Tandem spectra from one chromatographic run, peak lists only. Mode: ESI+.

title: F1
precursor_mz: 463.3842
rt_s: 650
1. 226.951 999
2. 228.954 371
3. 460.312 371
4. 324.738 362
5. 331.743 355
6. 253.960 346
7. 461.393 346
8. 438.528 330
9. 298.701 322
10. 259.915 314
11. 186.085 298
12. 347.823 298
13. 461.290 298
14. 158.961 290
15. 283.120 290
16. 293.165 290
17. 352.785 290
18. 461.679 282

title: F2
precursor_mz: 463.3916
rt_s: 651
1. 227.954 999
2. 419.309 941
3. 226.948 860
4. 134.096 650
5. 330.890 604
6. 151.150 581
7. 242.278 558
8. 252.882 546
9. 186.076 535
10. 215.887 523
11. 389.708 523
12. 167.085 465
13. 379.131 465
14. 393.205 465
15. 394.966 465
16. 461.301 465
17. 436.682 453
18. 445.144 453
19. 432.836 418
20. 283.115 407
21. 352.798 407
22. 461.383 407
23. 275.162 395
24. 461.337 360

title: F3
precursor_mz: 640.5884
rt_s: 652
1. 638.484 999
2. 226.947 553
3. 640.588 537
4. 638.609 345
5. 371.161 335
6. 498.898 314
7. 638.977 308
8. 277.222 292
9. 541.768 287
10. 283.260 276
11. 611.447 271
12. 638.926 271
13. 301.181 260
14. 311.294 255
15. 500.887 244
16. 242.927 239
17. 637.427 229
18. 130.166 223
19. 243.172 223
20. 415.661 223
21. 623.776 223
22. 636.409 223
23. 637.583 223
24. 211.069 218
25. 525.167 218
26. 200.954 213
27. 611.929 213
28. 571.376 207
29. 409.203 202
30. 555.352 202
31. 594.301 202
32. 603.877 202

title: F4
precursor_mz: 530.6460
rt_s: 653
1. 226.949 999
2. 527.422 627
3. 158.967 545
4. 521.363 495
5. 227.949 479
6. 228.954 479
7. 398.359 479
8. 528.295 446
9. 527.835 421
10. 175.145 396
11. 177.126 396
12. 100.078 388
13. 499.695 380
14. 269.946 363
15. 357.129 363
16. 362.916 363
17. 159.958 355
18. 259.158 355
19. 435.374 355
20. 496.821 355
21. 482.300 347
22. 277.180 339
23. 268.933 330
24. 269.070 322
25. 461.089 322
26. 353.360 314
27. 447.293 314
28. 487.985 314
29. 528.550 314
30. 465.200 306
31. 287.114 297

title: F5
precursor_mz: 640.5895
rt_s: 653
1. 570.313 999
2. 506.320 844
3. 228.032 816
4. 359.216 816
5. 638.512 816
6. 215.055 788
7. 417.796 760
8. 634.043 745
9. 214.149 704
10. 591.933 704
11. 107.083 689
12. 360.254 661
13. 371.161 661
14. 617.397 661
15. 299.961 619
16. 372.158 619
17. 132.984 605
18. 483.551 605
19. 637.360 605
20. 640.598 605
21. 426.221 591
22. 516.869 591
23. 608.284 591
24. 329.246 577
25. 226.949 563
26. 499.606 563
27. 173.146 549
28. 116.112 535
29. 320.248 535
30. 445.817 535
31. 341.248 521
32. 385.193 521
33. 484.089 521
34. 638.969 521
35. 314.131 506
36. 638.593 506

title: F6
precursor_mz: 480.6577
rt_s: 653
1. 441.296 999
2. 206.043 721
3. 478.531 210
4. 442.298 194
5. 228.229 170
6. 478.740 163
7. 413.301 151
8. 451.368 148
9. 229.264 142
10. 111.035 136
11. 138.054 133
12. 440.902 133
13. 478.317 129
14. 270.273 126
15. 436.991 126
16. 474.002 126
17. 338.376 123
18. 395.161 114
19. 152.050 111
20. 342.201 111
21. 409.998 108
22. 394.230 86

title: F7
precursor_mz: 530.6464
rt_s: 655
1. 226.951 999
2. 158.962 701
3. 528.865 363
4. 310.832 357
5. 362.921 325
6. 395.276 325
7. 451.781 305
8. 418.838 292
9. 528.552 292
10. 515.622 285
11. 468.921 279
12. 525.268 279
13. 130.963 273
14. 492.453 266
15. 106.974 260
16. 466.519 260
17. 527.284 260
18. 265.951 253
19. 430.901 253
20. 470.335 253
21. 515.789 253
22. 253.110 247
23. 261.126 247
24. 395.795 247
25. 527.547 240
26. 255.977 227
27. 352.358 227
28. 375.221 227
29. 459.859 227

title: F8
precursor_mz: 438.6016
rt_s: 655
1. 371.154 999
2. 173.018 666
3. 373.992 637
4. 434.797 637
5. 185.886 623
6. 315.159 593
7. 381.441 593
8. 420.420 593
9. 252.873 579
10. 391.810 565
11. 224.982 536

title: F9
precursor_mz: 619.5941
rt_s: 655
1. 617.422 999
2. 142.935 485
3. 138.025 427
4. 430.911 410
5. 406.261 398
6. 213.794 335
7. 499.389 318
8. 307.002 300
9. 463.237 277
10. 583.909 271
11. 179.110 260
12. 193.232 260
13. 599.594 260
14. 116.067 254
15. 326.281 254
16. 389.246 254
17. 184.879 248
18. 221.151 248
19. 494.350 248
20. 558.372 248
21. 346.796 243
22. 385.173 243
23. 405.382 243
24. 551.116 243
25. 201.123 237
26. 291.185 237
27. 226.947 231
28. 289.185 231
29. 488.874 231
30. 617.495 231
31. 291.114 225
32. 312.209 225
33. 375.159 225
34. 546.394 225
35. 616.612 225
36. 121.099 219

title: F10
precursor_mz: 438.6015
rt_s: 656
1. 371.167 999
2. 200.207 647
3. 287.125 579
4. 372.954 579
5. 425.019 579
6. 146.991 511
7. 188.993 511
8. 301.086 511
9. 347.174 511
10. 186.887 500
11. 353.132 500
12. 154.017 477
13. 165.165 454
14. 253.877 454
15. 394.272 454
16. 372.159 443
17. 420.191 409
18. 356.205 397
19. 436.222 397

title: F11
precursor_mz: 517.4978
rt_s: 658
1. 177.090 999
2. 107.045 725
3. 270.307 628
4. 226.946 592
5. 239.084 566
6. 310.896 477
7. 463.105 460
8. 155.116 451
9. 237.105 433
10. 243.199 433
11. 390.099 424
12. 158.959 407
13. 271.148 398
14. 475.499 398
15. 477.310 389
16. 503.324 389
17. 380.113 363
18. 431.196 363
19. 249.099 354
20. 379.919 354
21. 452.998 336
22. 279.222 327
23. 319.797 327
24. 481.292 327
25. 514.525 327
26. 320.891 318
27. 336.837 309
28. 441.297 309
29. 478.311 309
30. 479.312 309
31. 362.937 274
32. 430.910 239
33. 515.359 212

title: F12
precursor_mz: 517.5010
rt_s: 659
1. 515.399 999
2. 515.355 989
3. 226.953 715
4. 514.527 696
5. 270.315 666
6. 474.465 627
7. 239.087 598
8. 313.004 539
9. 475.465 500
10. 228.946 460
11. 107.046 450
12. 477.312 450
13. 283.160 441
14. 193.039 431
15. 286.313 421
16. 442.287 421
17. 216.925 401
18. 148.935 392
19. 514.426 392
20. 158.961 382
21. 243.099 382
22. 470.306 382
23. 485.024 382
24. 514.828 382
25. 177.086 372
26. 364.790 372
27. 269.211 362
28. 385.897 362
29. 128.953 353
30. 355.767 353
31. 284.166 343
32. 375.757 343
33. 379.919 343
34. 380.956 343
35. 515.547 333
36. 478.296 323

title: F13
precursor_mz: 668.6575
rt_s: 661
1. 226.949 999
2. 650.494 352
3. 430.909 314
4. 362.927 284
5. 353.237 273
6. 311.288 251
7. 606.503 228
8. 666.709 217
9. 190.127 206
10. 283.258 187
11. 363.929 187
12. 597.743 187
13. 159.116 183
14. 601.705 180
15. 592.093 168
16. 648.846 168
17. 665.389 168
18. 158.962 165
19. 228.954 165
20. 666.468 161
21. 294.944 157
22. 341.200 157
23. 377.212 157
24. 384.381 157
25. 665.456 153
26. 324.357 150
27. 581.349 150
28. 666.262 150
29. 321.250 146
30. 430.835 146
31. 465.139 146
32. 626.714 146
33. 313.306 142
34. 553.758 142
35. 116.102 138
36. 337.293 138

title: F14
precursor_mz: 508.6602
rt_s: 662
1. 256.263 999
2. 506.569 857
3. 284.296 850
4. 257.266 753
5. 441.293 701
6. 226.948 559
7. 242.282 432
8. 306.890 425
9. 487.397 425
10. 110.106 417
11. 285.300 395
12. 172.067 388
13. 146.914 373
14. 373.223 373
15. 493.686 373
16. 210.111 365
17. 505.311 365
18. 289.778 358
19. 242.246 350
20. 240.231 336
21. 390.165 336
22. 474.804 336
23. 91.050 328
24. 157.125 328
25. 340.363 328
26. 274.813 321
27. 352.355 321
28. 319.146 313
29. 454.019 313
30. 469.007 313
31. 171.063 306
32. 298.357 306
33. 447.276 306
34. 467.805 306
35. 506.424 306
36. 297.152 298

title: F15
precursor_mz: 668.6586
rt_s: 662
1. 226.949 999
2. 362.921 918
3. 606.510 793
4. 311.295 757
5. 650.495 757
6. 368.232 654
7. 158.963 536
8. 666.420 455
9. 391.212 404
10. 339.138 397
11. 191.100 375
12. 265.070 367
13. 294.942 360
14. 430.913 353
15. 267.985 331
16. 309.885 331
17. 566.883 331
18. 295.094 323
19. 347.278 323
20. 479.887 323
21. 540.905 323
22. 572.949 323
23. 603.469 323
24. 664.512 323
25. 363.943 309
26. 458.870 309
27. 485.290 309
28. 666.011 309
29. 601.066 301
30. 605.451 301
31. 235.093 294
32. 281.241 294
33. 396.230 294
34. 447.954 294
35. 666.604 294
36. 324.264 286

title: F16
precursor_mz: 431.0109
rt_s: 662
1. 226.949 999
2. 158.959 262
3. 429.260 185
4. 415.252 138
5. 429.318 138
6. 227.950 135
7. 428.225 102
8. 184.891 91
9. 297.330 86
10. 397.225 82
11. 265.959 81
12. 75.022 79
13. 107.106 79
14. 149.025 79
15. 412.299 79
16. 190.093 77
17. 362.923 77
18. 177.107 72
19. 244.955 72
20. 428.262 72
21. 428.311 70
22. 362.691 66
23. 416.252 66
24. 322.865 65
25. 363.916 65

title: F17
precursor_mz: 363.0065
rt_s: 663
1. 226.951 999
2. 158.962 399
3. 361.149 153
4. 260.779 77
5. 361.329 75
6. 151.849 74
7. 159.974 74
8. 227.953 74
9. 361.199 65
10. 88.957 64
11. 361.271 61
12. 168.807 59
13. 184.896 59
14. 361.102 59
15. 225.099 58
16. 342.732 58
17. 360.319 58
18. 312.174 56
19. 46.065 54
20. 285.963 54
21. 360.225 54
22. 360.279 54
23. 298.086 52
24. 361.230 42

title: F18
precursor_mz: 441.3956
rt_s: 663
1. 438.503 999
2. 439.504 588
3. 371.161 111
4. 315.160 108
5. 275.117 106
6. 439.303 100
7. 438.247 98
8. 391.217 96
9. 436.764 85
10. 406.730 83
11. 242.272 77
12. 419.218 77

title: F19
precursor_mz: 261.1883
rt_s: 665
1. 178.985 999
2. 213.172 874
3. 246.199 749
4. 184.792 714
5. 259.081 696
6. 202.865 660
7. 259.107 660
8. 192.956 642
9. 259.275 642

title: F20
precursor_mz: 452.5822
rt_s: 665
1. 256.262 999
2. 397.463 752
3. 337.140 623
4. 340.205 611
5. 283.290 576
6. 130.135 529
7. 200.199 529
8. 385.131 529
9. 385.170 517
10. 361.105 506
11. 237.098 494
12. 312.314 494
13. 245.949 482
14. 243.307 458
15. 365.113 447
16. 407.287 423
17. 228.230 400
18. 184.884 364
19. 413.267 341

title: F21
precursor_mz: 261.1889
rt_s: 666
1. 259.278 999
2. 215.172 613
3. 259.115 522
4. 159.089 477
5. 202.166 477
6. 259.071 363

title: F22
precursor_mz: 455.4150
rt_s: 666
1. 453.486 999
2. 452.479 884
3. 452.299 463
4. 441.362 301
5. 353.305 289
6. 228.238 277
7. 184.901 265
8. 119.954 259
9. 389.172 253
10. 419.254 247
11. 200.193 241
12. 258.278 241
13. 388.850 241
14. 385.174 235
15. 453.209 223
16. 373.158 217
17. 453.789 186

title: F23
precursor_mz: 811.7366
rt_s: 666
1. 373.111 999
2. 301.088 883
3. 226.946 687
4. 499.252 687
5. 497.316 635
6. 535.273 589
7. 371.158 433
8. 239.227 427
9. 569.323 427
10. 197.975 375
11. 212.771 352
12. 337.279 346
13. 536.269 312
14. 652.472 312
15. 539.313 306
16. 544.484 306
17. 809.044 306
18. 507.265 300
19. 597.365 300
20. 152.905 294
21. 570.341 294
22. 670.338 283
23. 678.866 283
24. 181.035 277
25. 272.076 271
26. 387.196 271
27. 413.176 271
28. 227.955 266
29. 388.164 266
30. 599.360 266
31. 387.121 260
32. 507.377 260
33. 545.330 260
34. 573.474 260
35. 312.177 254
36. 537.274 254

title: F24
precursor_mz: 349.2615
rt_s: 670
1. 347.253 999
2. 347.214 566
3. 179.125 441
4. 331.264 433
5. 197.977 383
6. 142.136 374
7. 229.029 358
8. 347.173 358
9. 282.988 341
10. 216.915 333
11. 311.123 333
12. 128.057 325
13. 148.035 316
14. 216.127 250

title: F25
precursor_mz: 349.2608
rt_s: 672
1. 347.251 999
2. 329.250 591
3. 347.162 541
4. 129.985 530
5. 158.965 459
6. 216.921 438
7. 238.074 428
8. 248.126 408
9. 186.079 398
10. 223.087 387
11. 307.811 387
12. 312.321 387

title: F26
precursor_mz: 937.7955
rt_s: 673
1. 522.596 999
2. 570.243 694
3. 569.237 621
4. 935.553 489
5. 226.950 411
6. 523.599 349
7. 659.371 294
8. 362.927 290
9. 625.226 268
10. 935.727 253
11. 634.885 250
12. 566.899 239
13. 657.239 231
14. 264.940 217
15. 292.960 217
16. 682.350 217
17. 340.968 209
18. 735.634 195
19. 385.317 187
20. 659.269 180
21. 775.543 180
22. 873.121 176
23. 294.925 173
24. 657.272 173
25. 773.276 173
26. 127.037 169
27. 497.242 169
28. 660.416 169
29. 498.902 165
30. 605.400 165
31. 269.129 162
32. 352.784 162
33. 371.053 162
34. 636.425 162
35. 754.712 162
36. 430.910 158

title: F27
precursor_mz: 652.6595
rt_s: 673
1. 649.444 999
2. 650.424 751
3. 374.210 645
4. 430.912 627
5. 214.064 504
6. 190.066 468
7. 379.913 460
8. 147.090 451
9. 235.125 451
10. 438.310 451
11. 158.963 442
12. 433.370 407
13. 226.949 398
14. 175.957 389
15. 227.952 389
16. 349.338 389
17. 371.164 380
18. 353.255 371
19. 277.170 362
20. 492.223 362
21. 522.580 362
22. 223.090 354
23. 394.216 354
24. 431.917 354
25. 649.124 354
26. 216.921 336
27. 520.572 336
28. 629.501 336
29. 57.918 327
30. 337.117 327
31. 221.020 318
32. 321.246 318
33. 362.935 318
34. 650.544 318
35. 200.956 309
36. 242.850 309

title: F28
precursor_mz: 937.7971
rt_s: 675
1. 522.595 999
2. 569.238 630
3. 226.950 506
4. 570.241 402
5. 523.602 278
6. 571.256 275
7. 498.906 258
8. 935.555 258
9. 158.961 251
10. 657.264 191
11. 682.370 184
12. 362.924 178
13. 395.319 168
14. 741.595 164
15. 265.099 161
16. 572.258 161
17. 370.126 158
18. 487.339 158
19. 935.739 158
20. 613.253 151
21. 428.941 148
22. 438.493 148
23. 462.038 148
24. 499.891 148
25. 566.914 148
26. 682.333 148
27. 700.538 148
28. 865.642 148
29. 118.076 144
30. 284.954 144
31. 665.867 144
32. 838.886 144
33. 935.178 144
34. 275.100 141
35. 438.194 141
36. 639.437 141

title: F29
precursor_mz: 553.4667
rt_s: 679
1. 497.280 999
2. 498.280 430
3. 508.544 246
4. 509.547 205
5. 551.354 139
6. 499.291 65
7. 550.635 59
8. 441.217 57
9. 256.257 52
10. 455.299 48
11. 551.627 41
12. 488.413 36
13. 346.863 35
14. 510.548 34
15. 270.267 34
16. 551.061 34
17. 462.446 33
18. 444.470 31
19. 226.250 31
20. 331.203 30
21. 550.697 30

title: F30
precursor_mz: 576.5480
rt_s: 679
1. 520.352 999
2. 363.172 908
3. 521.362 534
4. 475.296 510
5. 307.109 436
6. 251.046 270
7. 364.177 256
8. 308.113 208
9. 573.436 174
10. 573.518 159
11. 419.233 156
12. 522.350 132
13. 476.297 124
14. 226.956 102
15. 253.051 100
16. 493.307 98
17. 260.872 95
18. 573.045 95
19. 411.205 93
20. 574.895 91
21. 142.935 89
22. 281.866 87
23. 239.957 83
24. 252.048 83
25. 419.356 83
26. 480.585 83
27. 199.001 82
28. 405.126 82
29. 364.296 80
30. 422.255 80
31. 574.390 80
32. 558.410 78
33. 320.164 76
34. 419.173 76
35. 421.257 76
36. 439.154 76

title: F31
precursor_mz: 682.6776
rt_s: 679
1. 226.953 999
2. 680.476 941
3. 680.532 708
4. 664.509 562
5. 243.950 533
6. 369.247 485
7. 476.993 485
8. 368.247 475
9. 498.910 466
10. 617.340 466
11. 215.070 456
12. 663.437 456
13. 551.421 437
14. 294.947 427
15. 425.163 427
16. 540.350 427
17. 621.500 427
18. 679.462 427
19. 150.126 417
20. 301.217 417
21. 315.124 417
22. 583.430 417
23. 599.322 417
24. 615.333 417
25. 677.546 417
26. 135.071 407
27. 299.204 407
28. 306.152 407
29. 320.852 407
30. 614.362 407
31. 546.139 388
32. 639.408 378
33. 276.959 369
34. 620.534 369
35. 368.360 359
36. 429.264 359

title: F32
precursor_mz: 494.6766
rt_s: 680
1. 226.949 999
2. 242.284 173
3. 393.226 140
4. 455.307 122
5. 217.103 108
6. 448.363 108
7. 492.541 106
8. 149.023 104
9. 271.328 101
10. 252.883 97
11. 461.085 95
12. 270.316 93
13. 319.783 93
14. 364.072 91
15. 479.359 91
16. 221.930 89
17. 362.931 87
18. 167.964 85
19. 243.118 85
20. 286.208 85
21. 288.979 85
22. 424.252 85
23. 449.776 85
24. 492.410 85
25. 293.755 84
26. 309.921 84
27. 314.972 84
28. 328.243 84
29. 351.149 84
30. 363.795 84
31. 456.318 84
32. 307.190 82
33. 355.958 82
34. 445.334 82

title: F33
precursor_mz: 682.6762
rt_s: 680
1. 680.468 999
2. 158.986 863
3. 274.949 833
4. 249.140 817
5. 463.267 757
6. 368.235 742
7. 559.374 742
8. 570.447 727
9. 617.463 727
10. 664.461 727
11. 503.293 711
12. 556.249 681
13. 476.341 666
14. 662.478 666
15. 209.077 651
16. 330.132 651
17. 511.145 651
18. 547.297 651
19. 614.356 651
20. 621.544 651
21. 319.189 636
22. 362.922 636
23. 387.219 636
24. 665.498 636
25. 177.163 621
26. 524.817 621
27. 297.128 606
28. 303.227 606
29. 311.313 606
30. 353.226 606
31. 384.213 606
32. 483.342 606
33. 523.183 606
34. 150.030 591
35. 428.192 591
36. 613.346 591

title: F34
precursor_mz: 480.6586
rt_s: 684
1. 256.297 999
2. 441.291 882
3. 478.246 688
4. 441.344 649
5. 465.522 649
6. 207.001 610
7. 322.199 610
8. 478.512 610
9. 261.112 597
10. 411.220 597
11. 182.161 584
12. 253.183 584
13. 276.160 584
14. 410.151 571
15. 242.283 558
16. 197.107 545
17. 478.282 532
18. 372.173 519
19. 432.873 519
20. 439.344 506
21. 254.289 493
22. 262.204 493
23. 438.473 493
24. 258.268 480
25. 442.295 480
26. 175.021 467
27. 287.151 467
28. 480.662 454

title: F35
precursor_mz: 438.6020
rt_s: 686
1. 232.996 999
2. 321.871 962
3. 436.328 962
4. 372.166 943
5. 166.087 925
6. 414.285 925
7. 427.776 907
8. 185.887 869
9. 225.176 869
10. 388.861 833
11. 226.952 814
12. 406.215 814
13. 434.378 814
14. 233.110 795
15. 322.861 795
16. 168.036 759
17. 247.922 759
18. 242.274 740
19. 301.210 740
20. 392.145 703
21. 436.209 703
22. 436.991 684
23. 303.116 647
24. 321.182 647
25. 323.258 647
26. 397.346 647
27. 371.159 518

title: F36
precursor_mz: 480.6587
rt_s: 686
1. 441.302 999
2. 443.207 655
3. 256.260 612
4. 428.356 580
5. 371.172 559
6. 282.319 516
7. 277.164 494
8. 478.335 494
9. 262.210 483
10. 209.042 451
11. 443.123 451
12. 478.231 440
13. 346.907 430
14. 478.280 430
15. 256.296 419
16. 419.216 408
17. 149.017 376
18. 422.229 376
19. 226.951 354

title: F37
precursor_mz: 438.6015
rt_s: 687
1. 371.157 999
2. 372.173 358
3. 232.919 346
4. 252.092 341
5. 301.075 323
6. 369.989 289
7. 436.928 283
8. 164.105 277
9. 310.253 277
10. 378.063 271
11. 207.948 266
12. 361.143 260
13. 214.248 248
14. 301.988 248
15. 204.963 242
16. 226.252 242
17. 369.185 237
18. 422.430 237
19. 300.965 231
20. 380.959 231
21. 255.191 225
22. 436.222 208
23. 273.058 202
24. 369.270 202
25. 435.300 202
26. 242.281 196
27. 371.239 185

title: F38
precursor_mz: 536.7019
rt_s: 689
1. 142.940 999
2. 494.525 857
3. 453.793 753
4. 265.964 738
5. 533.377 716
6. 469.329 559
7. 534.393 492
8. 285.313 432
9. 102.091 425
10. 533.699 425
11. 132.990 395
12. 296.332 388
13. 448.177 358
14. 455.194 350
15. 471.285 350
16. 273.795 343
17. 533.878 343
18. 137.104 328
19. 520.600 328
20. 534.251 328
21. 129.985 321
22. 363.793 321
23. 533.290 321
24. 281.300 306
25. 399.111 306
26. 492.561 306
27. 266.964 298
28. 283.709 298
29. 452.798 298
30. 465.776 298
31. 471.328 298
32. 534.329 298
33. 256.257 291
34. 399.262 291
35. 493.275 291
36. 534.567 291

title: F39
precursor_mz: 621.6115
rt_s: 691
1. 618.505 999
2. 603.462 926
3. 211.056 886
4. 407.273 693
5. 478.366 586
6. 449.324 573
7. 619.404 526
8. 619.504 526
9. 323.189 486
10. 394.265 466
11. 352.887 460
12. 511.359 440
13. 619.453 426
14. 230.036 420
15. 152.052 400
16. 618.457 393
17. 138.023 360
18. 421.916 346
19. 155.022 333
20. 272.078 333
21. 493.370 333
22. 524.329 333
23. 228.241 326
24. 408.277 326
25. 163.148 320
26. 188.041 320
27. 281.140 320
28. 332.264 320
29. 494.565 320
30. 254.286 313
31. 497.233 313
32. 507.366 313
33. 297.041 307
34. 311.296 307
35. 510.361 307
36. 614.419 307

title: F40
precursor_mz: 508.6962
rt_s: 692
1. 490.461 999
2. 256.299 776
3. 262.251 776
4. 469.367 680
5. 337.274 595
6. 363.194 574
7. 439.147 542
8. 468.177 542
9. 373.153 531
10. 440.241 531
11. 505.380 531
12. 371.168 521
13. 240.263 510
14. 250.249 500
15. 505.420 489
16. 173.117 478
17. 490.533 478
18. 452.518 468
19. 506.317 468
20. 186.190 457
21. 226.951 457
22. 232.087 457
23. 284.295 457
24. 182.228 447
25. 343.125 436
26. 506.457 436
27. 507.193 436
28. 231.772 425
29. 279.787 425
30. 304.159 425
31. 372.169 425
32. 507.142 425
33. 256.264 415
34. 291.232 415
35. 450.459 415
36. 135.001 404

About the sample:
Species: Cyanobacteria
Acquired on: maXis
Preparation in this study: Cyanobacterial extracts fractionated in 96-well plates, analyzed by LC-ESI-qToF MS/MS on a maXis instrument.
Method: LC-ESI-qToF MS/MS, maXis
Data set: Cyanobacteria
